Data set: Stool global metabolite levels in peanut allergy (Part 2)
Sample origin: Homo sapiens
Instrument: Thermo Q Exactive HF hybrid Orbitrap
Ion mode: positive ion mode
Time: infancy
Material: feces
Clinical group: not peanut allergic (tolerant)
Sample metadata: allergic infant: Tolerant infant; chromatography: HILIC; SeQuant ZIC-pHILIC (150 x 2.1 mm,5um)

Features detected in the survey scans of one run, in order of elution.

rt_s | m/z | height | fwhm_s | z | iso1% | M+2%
195 | 217.1011 | 2.8e5 | 8 | - | - | -
195 | 798.5880 | 2.6e5 | 10 | - | - | -
195 | 330.2650 | 2.5e5 | 8 | - | - | -
195 | 331.2476 | 2.2e5 | 5 | - | - | -
195 | 241.1801 | 2.1e5 | 24 | - | - | -
195 | 195.1385 | 2.0e5 | 28 | - | - | -
195 | 214.1571 | 2.0e5 | 8 | - | - | -
195 | 196.1449 | 1.8e5 | 11 | - | - | -
195 | 497.3473 | 1.8e5 | 17 | - | - | -
195 | 467.3008 | 1.7e5 | 20 | - | - | -
195 | 344.2541 | 1.7e5 | 11 | - | - | -
195 | 155.1070 | 1.7e5 | 17 | - | - | -
195 | 420.2299 | 1.6e5 | 12 | - | - | -
195 | 604.3528 | 1.6e5 | 15 | - | - | -
195 | 389.2678 | 1.5e5 | 10 | - | - | -
195 | 514.3718 | 1.5e5 | 19 | - | - | -
195 | 512.3571 | 1.4e5 | 8 | - | - | -
195 | 519.3178 | 1.4e5 | 15 | - | - | -
195 | 335.7250 | 1.4e5 | 8 | - | - | -
195 | 650.3949 | 1.3e5 | 21 | - | - | -
195 | 508.3244 | 1.3e5 | 22 | - | - | -
195 | 224.0200 | 1.3e5 | 10 | - | - | -
195 | 564.6040 | 1.2e5 | 8 | - | - | -
195 | 453.3214 | 1.2e5 | 13 | - | - | -
195 | 430.3013 | 1.1e5 | 8 | - | - | -
195 | 503.3365 | 9.6e4 | 18 | - | - | -
195 | 487.7913 | 9.5e4 | 14 | - | - | -
197 | 540.3330 | 5.1e5 | 18 | 2 | 79 | -
197 | 215.0965 | 4.5e5 | 10 | - | - | -
197 | 540.8290 | 4.3e5 | 18 | 2 | 33 | -
197 | 740.4628 | 4.2e5 | 18 | 1 | 40 | -
197 | 263.1749 | 4.0e5 | 11 | - | - | -
197 | 584.3595 | 3.5e5 | 8 | 2 | 58 | -
197 | 386.0774 | 3.3e5 | 15 | - | - | -
197 | 582.3464 | 3.2e5 | 11 | - | - | -
197 | 606.3665 | 3.1e5 | 15 | 2 | 49 | -
197 | 485.2669 | 2.6e5 | 12 | - | - | -
197 | 88.0763 | 2.6e5 | 10 | - | - | -
197 | 520.5476 | 2.1e5 | 10 | - | - | -
197 | 217.1003 | 1.8e5 | 13 | - | - | -
